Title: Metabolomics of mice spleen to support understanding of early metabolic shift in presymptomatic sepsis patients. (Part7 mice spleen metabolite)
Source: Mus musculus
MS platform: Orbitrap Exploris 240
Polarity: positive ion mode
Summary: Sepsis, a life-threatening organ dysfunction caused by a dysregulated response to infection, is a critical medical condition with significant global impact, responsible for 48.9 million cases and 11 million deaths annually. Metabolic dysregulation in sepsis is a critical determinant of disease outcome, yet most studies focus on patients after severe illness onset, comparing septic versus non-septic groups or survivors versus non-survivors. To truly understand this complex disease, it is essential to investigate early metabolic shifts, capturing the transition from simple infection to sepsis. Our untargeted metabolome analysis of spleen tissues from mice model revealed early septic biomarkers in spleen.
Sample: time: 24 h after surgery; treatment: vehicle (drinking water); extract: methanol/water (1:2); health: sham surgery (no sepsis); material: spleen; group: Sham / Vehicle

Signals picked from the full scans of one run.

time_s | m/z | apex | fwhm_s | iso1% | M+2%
413 | 787.053 | 4.5e5 | 3 | - | -
413 | 616.348 | 4.3e5 | 3 | - | -
413 | 109.101 | 4.1e5 | 7 | - | -
413 | 872.205 | 3.9e5 | 3 | 164 | -
413 | 750.731 | 3.8e5 | 4 | 173 | -
413 | 616.100 | 3.2e5 | 5 | - | -
413 | 779.654 | 3.0e5 | 3 | - | -
414 | 316.166 | 2.3e6 | 3 | - | -
414 | 695.369 | 2.1e6 | 3 | 103 | -
414 | 352.166 | 9.3e5 | 3 | - | -
414 | 821.464 | 7.6e5 | 3 | 80 | -
414 | 676.335 | 6.2e5 | 4 | 48 | -
414 | 364.223 | 5.9e5 | 3 | - | -
414 | 146.117 | 3.0e6 | 2 | - | -
414 | 267.132 | 2.0e6 | 3 | - | -
414 | 547.266 | 1.4e6 | 3 | - | -
414 | 200.128 | 1.4e6 | 3 | - | -
414 | 472.788 | 1.2e6 | 3 | 47 | -
414 | 686.883 | 1.0e6 | 3 | 131 | -
414 | 389.219 | 1.0e6 | 3 | - | -
414 | 691.402 | 8.8e5 | 3 | 72 | -
414 | 411.200 | 7.7e5 | 3 | - | -
414 | 727.382 | 6.5e5 | 3 | - | -
414 | 618.815 | 5.8e5 | 3 | 54 | -
415 | 564.282 | 1.8e6 | 3 | 31 | -
415 | 331.163 | 1.1e6 | 3 | - | -
415 | 841.951 | 1.1e6 | 3 | 64 | -
415 | 548.326 | 8.0e5 | 3 | 69 | -
415 | 696.437 | 5.9e5 | 2 | - | -
415 | 599.356 | 3.0e5 | 3 | - | -
416 | 511.347 | 2.9e6 | 3 | - | -
416 | 848.229 | 2.9e6 | 3 | - | -
416 | 848.428 | 2.0e6 | 3 | - | -
416 | 848.028 | 1.8e6 | 3 | - | -
416 | 866.236 | 1.7e6 | 3 | - | -
416 | 848.630 | 1.5e6 | 3 | - | -
416 | 686.721 | 1.4e6 | 3 | 128 | -
416 | 72.081 | 1.3e6 | 3 | - | -
416 | 283.142 | 1.2e6 | 3 | - | -
416 | 707.024 | 1.0e6 | 3 | - | -
416 | 847.828 | 9.1e5 | 3 | - | -
416 | 842.702 | 8.7e5 | 3 | - | -
416 | 456.763 | 6.6e5 | 3 | - | -
416 | 706.858 | 6.3e5 | 3 | 111 | -
416 | 588.433 | 6.2e5 | 5 | - | -
416 | 457.013 | 5.6e5 | 3 | - | -
416 | 879.842 | 4.8e5 | 3 | - | -
416 | 876.212 | 4.3e5 | 3 | - | -
416 | 707.360 | 3.9e5 | 3 | - | -
416 | 373.245 | 3.4e5 | 5 | - | -
416 | 866.036 | 3.2e6 | 3 | - | -
416 | 842.427 | 3.2e6 | 3 | 18 | -
416 | 731.724 | 3.0e6 | 3 | 143 | -
416 | 842.830 | 2.8e6 | 3 | - | -
416 | 721.530 | 2.3e6 | 3 | - | -
416 | 843.030 | 2.3e6 | 3 | - | -
416 | 639.363 | 2.2e6 | 3 | 84 | -
416 | 721.363 | 2.0e6 | 3 | 97 | -
416 | 865.234 | 1.8e6 | 3 | - | -
416 | 825.223 | 1.7e6 | 3 | - | -
416 | 825.423 | 1.6e6 | 3 | - | -
416 | 825.022 | 1.4e6 | 3 | - | -
416 | 679.345 | 1.2e6 | 3 | 52 | -
416 | 721.864 | 1.1e6 | 3 | - | -
416 | 350.207 | 9.8e5 | 3 | - | -
416 | 824.822 | 8.3e5 | 3 | 51 | -
416 | 549.296 | 8.1e5 | 3 | - | -
416 | 848.831 | 8.1e5 | 3 | - | -
416 | 701.327 | 7.7e5 | 3 | - | -
416 | 721.197 | 7.4e5 | 3 | - | -
416 | 825.624 | 6.8e5 | 3 | - | -
416 | 702.694 | 6.7e5 | 3 | - | -
416 | 702.024 | 4.6e5 | 3 | - | -
416 | 549.546 | 4.5e5 | 3 | - | -
416 | 717.388 | 3.9e5 | 3 | - | -
416 | 688.188 | 3.8e5 | 4 | - | -
416 | 711.350 | 3.2e5 | 5 | - | -
417 | 766.925 | 2.0e6 | 3 | 48 | -
417 | 613.742 | 2.0e6 | 3 | - | -
417 | 365.147 | 1.9e6 | 3 | - | -
417 | 767.176 | 1.7e6 | 3 | - | -
417 | 500.910 | 1.7e6 | 4 | 101 | -
417 | 613.942 | 1.5e6 | 3 | - | -
417 | 842.230 | 1.3e6 | 3 | 68 | -
417 | 702.358 | 1.2e6 | 3 | - | -
417 | 702.191 | 1.2e6 | 3 | 122 | -
417 | 276.180 | 1.2e6 | 3 | - | -
417 | 613.541 | 1.0e6 | 3 | - | -
417 | 766.675 | 1.0e6 | 3 | - | -
417 | 614.142 | 9.0e5 | 3 | - | -
417 | 773.132 | 7.4e5 | 3 | 70 | -
417 | 790.400 | 5.8e5 | 3 | 60 | -
417 | 379.249 | 5.3e5 | 2 | - | -
417 | 511.786 | 4.8e5 | 3 | - | -
417 | 478.266 | 4.6e5 | 3 | - | -
417 | 687.686 | 4.5e5 | 3 | 139 | -
417 | 408.251 | 3.3e5 | 3 | - | -
418 | 607.722 | 2.7e6 | 3 | - | -
418 | 608.324 | 2.6e6 | 3 | - | -
418 | 765.148 | 1.6e6 | 3 | 58 | -
